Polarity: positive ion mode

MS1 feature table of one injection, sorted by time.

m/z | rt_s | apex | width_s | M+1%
504.465 | 908 | 1.6e1 | 4 | -
530.484 | 908 | 1.3e1 | 5 | -
478.429 | 908 | 1.1e1 | 3 | -
578.575 | 909 | 4.5e1 | 8 | -
592.587 | 909 | 4.0e1 | 5 | -
286.914 | 909 | 2.7e1 | 8 | -
604.578 | 909 | 2.6e1 | 4 | -
572.520 | 909 | 2.5e1 | 5 | -
624.659 | 909 | 2.5e1 | 5 | -
485.285 | 909 | 1.7e1 | 7 | -
544.483 | 909 | 1.4e1 | 5 | -
590.574 | 909 | 3.9e1 | 10 | 59
594.608 | 909 | 3.8e1 | 10 | -
541.214 | 909 | 3.2e1 | 7 | -
622.628 | 909 | 3.2e1 | 3 | -
614.563 | 909 | 2.6e1 | 4 | -
675.668 | 909 | 1.6e1 | 4 | -
643.139 | 909 | 1.0e1 | 6 | -
658.620 | 910 | 2.3e1 | 3 | -
165.994 | 910 | 5.7e1 | 30 | -
522.504 | 910 | 4.6e1 | 4 | -
506.487 | 910 | 2.6e1 | 6 | -
688.678 | 910 | 1.7e1 | 7 | -
589.558 | 910 | 1.4e1 | 5 | -
185.995 | 910 | 1.3e1 | 3 | -
102.093 | 910 | 9.1e0 | 5 | -
554.579 | 911 | 3.2e1 | 4 | -
117.962 | 911 | 3.1e1 | 24 | -
114.018 | 911 | 3.1e1 | 11 | -
666.663 | 911 | 2.6e1 | 3 | -
662.670 | 911 | 1.9e1 | 5 | -
124.964 | 911 | 1.5e1 | 6 | -
543.213 | 911 | 1.4e1 | 3 | -
247.887 | 911 | 1.3e1 | 4 | -
583.602 | 911 | 1.1e1 | 6 | -
725.661 | 911 | 7.1e0 | 5 | -
453.789 | 911 | 4.4e1 | 6 | -
580.581 | 911 | 3.5e1 | 6 | -
568.590 | 911 | 3.4e1 | 6 | -
632.620 | 911 | 3.3e1 | 11 | -
512.522 | 911 | 3.2e1 | 11 | -
664.674 | 911 | 2.5e1 | 5 | -
565.551 | 911 | 2.3e1 | 8 | -
125.972 | 911 | 1.4e1 | 19 | -
612.556 | 911 | 1.4e1 | 5 | -
142.991 | 912 | 4.6e1 | 12 | -
484.491 | 912 | 2.5e1 | 4 | -
521.490 | 912 | 2.3e1 | 20 | -
533.493 | 912 | 1.7e1 | 5 | -
678.681 | 912 | 1.6e1 | 4 | -
499.517 | 912 | 1.3e1 | 4 | -
606.602 | 912 | 4.4e1 | 7 | -
138.982 | 912 | 4.1e1 | 16 | -
622.644 | 912 | 3.5e1 | 5 | -
497.501 | 912 | 1.8e1 | 4 | -
492.467 | 912 | 1.7e1 | 4 | -
215.893 | 912 | 1.7e1 | 4 | -
552.551 | 913 | 5.1e1 | 11 | -
101.011 | 913 | 4.7e1 | 42 | -
138.985 | 913 | 3.2e1 | 5 | -
630.610 | 913 | 2.7e1 | 7 | -
241.895 | 913 | 2.6e1 | 5 | -
605.580 | 913 | 2.5e1 | 8 | -
470.486 | 913 | 2.2e1 | 11 | -
692.707 | 913 | 1.9e1 | 6 | -
614.580 | 913 | 1.8e1 | 6 | -
575.547 | 913 | 1.8e1 | 9 | -
653.667 | 913 | 1.4e1 | 5 | -
691.669 | 913 | 1.2e1 | 5 | -
663.493 | 913 | 8.9e0 | 3 | -
560.517 | 913 | 4.1e1 | 3 | -
522.515 | 913 | 3.8e1 | 6 | -
596.607 | 913 | 3.2e1 | 3 | -
549.525 | 913 | 2.6e1 | 5 | -
505.259 | 913 | 2.0e1 | 5 | -
413.305 | 913 | 1.6e1 | 6 | -
302.976 | 913 | 1.4e1 | 4 | -
109.521 | 913 | 9.1e0 | 6 | -
577.553 | 914 | 3.2e1 | 4 | -
541.205 | 914 | 3.1e1 | 6 | -
610.638 | 914 | 2.9e1 | 5 | -
591.566 | 914 | 2.0e1 | 3 | -
167.991 | 914 | 1.9e1 | 9 | -
670.627 | 914 | 1.7e1 | 3 | -
536.528 | 914 | 4.9e1 | 15 | -
674.662 | 914 | 2.3e1 | 6 | -
137.968 | 914 | 1.8e1 | 6 | -
519.468 | 914 | 1.8e1 | 4 | -
684.643 | 914 | 1.6e1 | 4 | -
681.617 | 914 | 1.1e1 | 4 | -
550.545 | 915 | 4.6e1 | 9 | -
604.594 | 915 | 3.8e1 | 8 | -
609.633 | 915 | 2.5e1 | 3 | -
110.018 | 915 | 2.5e1 | 8 | -
672.640 | 915 | 2.3e1 | 9 | -
506.486 | 915 | 2.3e1 | 4 | -
518.474 | 915 | 1.9e1 | 4 | -
565.561 | 915 | 1.7e1 | 6 | -
587.542 | 915 | 1.6e1 | 4 | -
559.511 | 915 | 1.3e1 | 5 | -
927.277 | 915 | 1.0e1 | 4 | -
567.581 | 915 | 2.5e1 | 8 | -
637.646 | 915 | 2.4e1 | 4 | -
380.341 | 915 | 1.6e1 | 4 | -
127.972 | 915 | 7.9e0 | 6 | -
142.994 | 916 | 4.8e1 | 5 | -
589.557 | 916 | 2.1e1 | 7 | -
633.615 | 916 | 1.8e1 | 5 | -
136.024 | 916 | 1.1e1 | 3 | -
436.368 | 916 | 1.1e1 | 7 | -
490.446 | 916 | 1.1e1 | 4 | -
594.598 | 916 | 4.4e1 | 8 | -
338.346 | 916 | 2.6e1 | 12 | -
623.630 | 916 | 2.2e1 | 3 | -
504.459 | 916 | 1.8e1 | 4 | -
456.461 | 916 | 1.4e1 | 8 | -
538.539 | 917 | 5.8e1 | 17 | -
676.681 | 917 | 3.2e1 | 8 | -
532.497 | 917 | 2.8e1 | 6 | -
114.017 | 917 | 2.6e1 | 5 | -
478.440 | 917 | 1.8e1 | 4 | -
685.643 | 917 | 1.2e1 | 6 | -
284.914 | 917 | 5.0e1 | 5 | -
576.554 | 917 | 4.6e1 | 8 | -
564.559 | 917 | 4.5e1 | 17 | -
620.610 | 917 | 4.2e1 | 5 | -
540.552 | 917 | 3.8e1 | 6 | -
453.790 | 917 | 3.7e1 | 7 | -
505.272 | 917 | 1.9e1 | 4 | -
167.985 | 917 | 1.8e1 | 6 | -
530.484 | 917 | 1.7e1 | 5 | -
544.500 | 917 | 1.6e1 | 4 | -
450.391 | 917 | 1.3e1 | 4 | -
245.884 | 918 | 5.7e1 | 8 | -
223.993 | 918 | 5.6e1 | 22 | -
552.559 | 918 | 5.4e1 | 11 | -
658.622 | 918 | 3.1e1 | 5 | -
244.890 | 918 | 3.0e1 | 3 | -
651.644 | 918 | 1.8e1 | 6 | -
649.662 | 918 | 1.9e1 | 4 | -
101.968 | 918 | 1.8e1 | 3 | -
527.549 | 918 | 1.6e1 | 6 | -
147.953 | 918 | 1.4e1 | 6 | -
443.315 | 918 | 1.1e1 | 6 | -
580.229 | 918 | 1.1e1 | 5 | -
592.582 | 919 | 5.3e1 | 11 | -
101.509 | 919 | 4.8e1 | 31 | -
138.981 | 919 | 3.8e1 | 7 | -
574.549 | 919 | 3.8e1 | 4 | -
541.209 | 919 | 3.0e1 | 13 | -
482.462 | 919 | 3.0e1 | 4 | -
156.993 | 919 | 2.0e1 | 14 | -
485.297 | 919 | 1.7e1 | 12 | -
109.516 | 919 | 1.4e1 | 5 | -
536.518 | 919 | 5.4e1 | 4 | -
588.557 | 919 | 4.8e1 | 21 | -
622.635 | 919 | 3.9e1 | 6 | -
537.525 | 919 | 3.7e1 | 5 | -
525.528 | 919 | 3.0e1 | 6 | -
535.508 | 919 | 1.9e1 | 9 | -
518.480 | 919 | 1.7e1 | 4 | -
700.669 | 919 | 1.6e1 | 6 | -
385.292 | 919 | 1.6e1 | 5 | -
560.134 | 919 | 1.3e1 | 4 | -
526.541 | 920 | 4.5e1 | 6 | -
563.543 | 920 | 2.6e1 | 6 | -
124.965 | 920 | 2.0e1 | 4 | -
542.569 | 920 | 1.9e1 | 5 | -
544.486 | 920 | 1.8e1 | 5 | -
673.634 | 920 | 1.7e1 | 3 | -
215.894 | 920 | 1.3e1 | 6 | -
646.642 | 920 | 4.2e1 | 5 | -
596.615 | 920 | 3.9e1 | 6 | 50
584.618 | 920 | 1.6e1 | 7 | -
598.660 | 920 | 1.2e1 | 5 | -
604.580 | 921 | 4.5e1 | 4 | -
142.991 | 921 | 4.0e1 | 26 | -
453.795 | 921 | 4.0e1 | 6 | -
639.153 | 921 | 1.6e1 | 3 | -
493.455 | 921 | 1.5e1 | 4 | -
102.126 | 921 | 1.3e1 | 9 | -
207.020 | 921 | 1.3e1 | 4 | -
490.446 | 921 | 1.3e1 | 7 | -
137.965 | 921 | 1.1e1 | 3 | -
578.574 | 921 | 4.9e1 | 11 | -
549.532 | 921 | 2.3e1 | 6 | -
113.521 | 921 | 1.5e1 | 4 | -
522.509 | 922 | 5.1e1 | 12 | -
610.624 | 922 | 4.5e1 | 3 | -
648.648 | 922 | 3.9e1 | 8 | -
572.523 | 922 | 3.0e1 | 6 | -
103.960 | 922 | 2.5e1 | 22 | -
441.333 | 922 | 2.5e1 | 5 | -
656.606 | 922 | 2.0e1 | 5 | -
521.503 | 922 | 1.8e1 | 4 | -
467.279 | 922 | 1.8e1 | 5 | -
450.395 | 922 | 1.6e1 | 4 | -
508.492 | 922 | 4.6e1 | 6 | -
512.523 | 922 | 3.1e1 | 6 | -
484.496 | 922 | 2.5e1 | 4 | -
623.640 | 922 | 1.8e1 | 3 | -
533.498 | 922 | 1.7e1 | 3 | -
703.704 | 922 | 1.3e1 | 5 | -
510.507 | 923 | 5.6e1 | 32 | -
534.508 | 923 | 5.3e1 | 24 | -
494.479 | 923 | 3.8e1 | 11 | -
643.601 | 923 | 1.8e1 | 9 | -
101.964 | 923 | 1.6e1 | 8 | -
679.700 | 923 | 1.1e1 | 3 | -
146.986 | 923 | 2.9e1 | 4 | -
702.709 | 923 | 2.5e1 | 5 | -
688.692 | 923 | 2.4e1 | 4 | -
714.682 | 923 | 2.2e1 | 10 | -
336.330 | 923 | 1.1e1 | 6 | -
524.524 | 924 | 5.4e1 | 8 | -
622.633 | 924 | 4.5e1 | 7 | -
646.628 | 924 | 3.0e1 | 4 | -
100.961 | 924 | 2.8e1 | 18 | -
338.343 | 924 | 2.8e1 | 7 | -
617.574 | 924 | 2.6e1 | 6 | -
542.555 | 924 | 2.5e1 | 5 | -
541.546 | 924 | 1.6e1 | 3 | -
178.992 | 924 | 1.1e1 | 4 | -
606.607 | 924 | 5.1e1 | 12 | -
624.641 | 924 | 3.7e1 | 5 | -
537.514 | 924 | 3.3e1 | 6 | -
498.510 | 924 | 3.1e1 | 10 | -
494.813 | 924 | 2.6e1 | 8 | -
595.606 | 924 | 2.3e1 | 4 | -
495.477 | 924 | 1.6e1 | 5 | -
716.688 | 924 | 1.6e1 | 5 | -
532.489 | 925 | 3.2e1 | 5 | -
553.568 | 925 | 2.9e1 | 6 | -
691.696 | 925 | 1.5e1 | 3 | -
582.600 | 925 | 4.9e1 | 16 | -
540.551 | 925 | 4.8e1 | 8 | -
636.645 | 925 | 3.9e1 | 4 | -
630.592 | 925 | 3.5e1 | 4 | -
607.602 | 925 | 3.1e1 | 4 | -
506.468 | 925 | 3.0e1 | 9 | -
589.561 | 925 | 2.7e1 | 3 | -
114.017 | 925 | 2.6e1 | 20 | -
286.914 | 925 | 2.6e1 | 9 | -
694.699 | 925 | 2.0e1 | 3 | -
531.487 | 925 | 1.2e1 | 5 | -
111.279 | 925 | 9.3e0 | 4 | -
707.531 | 925 | 9.1e0 | 4 | -
520.499 | 926 | 3.6e1 | 10 | -
657.620 | 926 | 1.6e1 | 4 | -
125.970 | 926 | 1.5e1 | 10 | -
147.951 | 926 | 1.3e1 | 4 | -
471.467 | 926 | 8.7e0 | 4 | -
494.469 | 926 | 3.5e1 | 4 | -
652.680 | 926 | 3.5e1 | 4 | -
603.578 | 926 | 2.4e1 | 4 | -
574.539 | 927 | 4.3e1 | 18 | -
496.486 | 927 | 3.9e1 | 7 | -
558.519 | 927 | 2.6e1 | 5 | -
113.971 | 927 | 2.0e1 | 7 | -
456.468 | 927 | 1.3e1 | 6 | -
683.624 | 927 | 1.1e1 | 9 | -
570.489 | 927 | 2.0e1 | 4 | -
314.277 | 927 | 2.0e1 | 5 | -
715.208 | 927 | 1.9e1 | 5 | -
545.503 | 927 | 1.7e1 | 5 | -
441.334 | 927 | 1.6e1 | 8 | -
596.609 | 928 | 4.9e1 | 4 | -
616.596 | 928 | 3.9e1 | 5 | -
138.981 | 928 | 3.3e1 | 14 | -
146.981 | 928 | 3.2e1 | 5 | -
600.541 | 928 | 3.0e1 | 4 | -
670.635 | 928 | 2.1e1 | 6 | -
716.696 | 928 | 2.0e1 | 5 | -
530.473 | 928 | 1.6e1 | 8 | -
927.286 | 928 | 1.5e1 | 5 | -
693.697 | 928 | 1.3e1 | 3 | -
795.558 | 928 | 8.1e0 | 5 | -
548.526 | 928 | 5.2e1 | 27 | -
632.619 | 928 | 4.4e1 | 16 | -
581.584 | 928 | 3.4e1 | 6 | -
429.325 | 928 | 1.7e1 | 7 | -
110.968 | 928 | 1.3e1 | 5 | -
509.495 | 929 | 2.3e1 | 8 | -
589.547 | 929 | 2.2e1 | 3 | -
692.711 | 929 | 2.2e1 | 5 | -
117.965 | 929 | 2.1e1 | 13 | -
504.468 | 929 | 1.7e1 | 6 | -
627.577 | 929 | 1.4e1 | 4 | -
510.508 | 930 | 4.7e1 | 6 | 51
686.663 | 930 | 2.5e1 | 7 | -
675.654 | 930 | 1.9e1 | 3 | -
524.520 | 930 | 5.9e1 | 4 | -
577.560 | 930 | 4.0e1 | 13 | -
535.503 | 930 | 2.5e1 | 4 | -
635.638 | 930 | 2.5e1 | 3 | -
677.668 | 930 | 1.7e1 | 2 | -
102.130 | 930 | 1.6e1 | 10 | -
167.991 | 930 | 1.4e1 | 9 | -
105.960 | 930 | 8.1e0 | 3 | -
522.501 | 931 | 4.8e1 | 7 | -
607.611 | 931 | 2.6e1 | 3 | -
357.266 | 931 | 2.1e1 | 6 | -
613.557 | 931 | 1.7e1 | 4 | -
228.201 | 931 | 1.5e1 | 4 | -
529.257 | 931 | 1.3e1 | 5 | -
313.910 | 931 | 1.2e1 | 3 | -
532.484 | 931 | 3.2e1 | 4 | -
589.563 | 931 | 2.7e1 | 5 | -
558.518 | 931 | 2.7e1 | 6 | -
256.915 | 931 | 2.1e1 | 7 | -
693.721 | 931 | 1.6e1 | 6 | -
559.497 | 931 | 1.6e1 | 5 | -
679.697 | 931 | 1.3e1 | 4 | -
592.583 | 932 | 5.6e1 | 7 | -
704.689 | 932 | 2.3e1 | 3 | -
492.469 | 932 | 1.9e1 | 4 | -
697.641 | 932 | 1.1e1 | 5 | -
111.279 | 932 | 8.1e0 | 4 | -
568.579 | 932 | 5.3e1 | 12 | -
526.536 | 932 | 5.3e1 | 4 | -
565.558 | 932 | 4.7e1 | 13 | -
223.988 | 932 | 3.4e1 | 3 | -
586.549 | 932 | 3.2e1 | 6 | -
598.532 | 932 | 2.3e1 | 4 | -
541.565 | 932 | 2.2e1 | 6 | -
716.709 | 932 | 1.8e1 | 4 | -
708.710 | 932 | 1.2e1 | 4 | -
709.705 | 932 | 8.6e0 | 4 | -
650.667 | 933 | 5.3e1 | 3 | -
622.626 | 933 | 5.1e1 | 3 | -
644.623 | 933 | 3.4e1 | 3 | -
549.531 | 933 | 3.3e1 | 6 | -
579.568 | 933 | 3.2e1 | 3 | -
567.573 | 933 | 3.0e1 | 5 | -
557.474 | 933 | 1.1e1 | 5 | -
590.567 | 933 | 5.5e1 | 7 | -
674.667 | 933 | 3.9e1 | 5 | -
660.638 | 933 | 3.8e1 | 8 | -
453.791 | 933 | 3.0e1 | 9 | -
523.513 | 933 | 2.8e1 | 9 | -
647.641 | 933 | 2.5e1 | 2 | -
245.889 | 934 | 4.5e1 | 3 | -
534.510 | 934 | 4.1e1 | 6 | -
591.570 | 934 | 3.9e1 | 4 | -
658.637 | 934 | 3.5e1 | 6 | -
600.554 | 934 | 3.3e1 | 5 | -
101.965 | 934 | 1.6e1 | 5 | -
657.617 | 934 | 1.5e1 | 10 | -
701.674 | 934 | 1.4e1 | 5 | -
586.543 | 934 | 3.8e1 | 3 | -
553.567 | 934 | 3.5e1 | 5 | -
546.513 | 934 | 2.9e1 | 6 | -
101.511 | 934 | 2.9e1 | 6 | -
518.479 | 934 | 2.0e1 | 5 | -
687.667 | 934 | 1.4e1 | 4 | -
540.553 | 935 | 5.2e1 | 8 | -
623.646 | 935 | 2.6e1 | 7 | -
532.490 | 935 | 2.5e1 | 4 | -
484.492 | 935 | 2.4e1 | 4 | -
597.631 | 935 | 2.2e1 | 4 | -
621.439 | 935 | 1.2e1 | 7 | -
560.528 | 935 | 3.7e1 | 5 | -
635.624 | 935 | 3.2e1 | 6 | -
525.515 | 935 | 2.7e1 | 5 | -
544.497 | 935 | 2.1e1 | 5 | -
507.477 | 935 | 1.7e1 | 8 | -
588.558 | 936 | 4.5e1 | 8 | -
551.544 | 936 | 3.3e1 | 7 | -
633.624 | 936 | 3.2e1 | 7 | -
595.605 | 936 | 2.8e1 | 6 | -
113.520 | 936 | 1.6e1 | 7 | -
718.740 | 936 | 1.6e1 | 6 | -
716.693 | 936 | 1.6e1 | 3 | -
500.526 | 936 | 1.5e1 | 7 | -
493.459 | 936 | 1.3e1 | 4 | -
170.099 | 936 | 1.2e1 | 5 | -
656.619 | 936 | 2.5e1 | 6 | -
533.494 | 936 | 1.6e1 | 7 | -
167.987 | 936 | 1.3e1 | 10 | -
111.918 | 936 | 7.4e0 | 4 | -
676.677 | 937 | 4.3e1 | 18 | -
565.555 | 937 | 4.0e1 | 4 | -
658.627 | 937 | 3.7e1 | 4 | -
637.645 | 937 | 3.3e1 | 9 | -
555.573 | 937 | 2.7e1 | 5 | -
528.551 | 937 | 2.4e1 | 6 | -
526.419 | 937 | 1.5e1 | 6 | -
724.669 | 937 | 1.4e1 | 5 | -
125.977 | 937 | 1.1e1 | 10 | -
228.199 | 937 | 1.0e1 | 5 | -
686.650 | 937 | 2.4e1 | 6 | -
508.281 | 937 | 2.0e1 | 3 | -
684.644 | 937 | 1.9e1 | 5 | -
653.692 | 937 | 1.7e1 | 4 | -
105.956 | 937 | 1.1e1 | 4 | -
650.666 | 938 | 4.6e1 | 7 | -
546.504 | 938 | 3.0e1 | 4 | -
470.481 | 938 | 2.4e1 | 7 | -
700.678 | 938 | 2.0e1 | 7 | -
509.482 | 938 | 1.7e1 | 9 | -
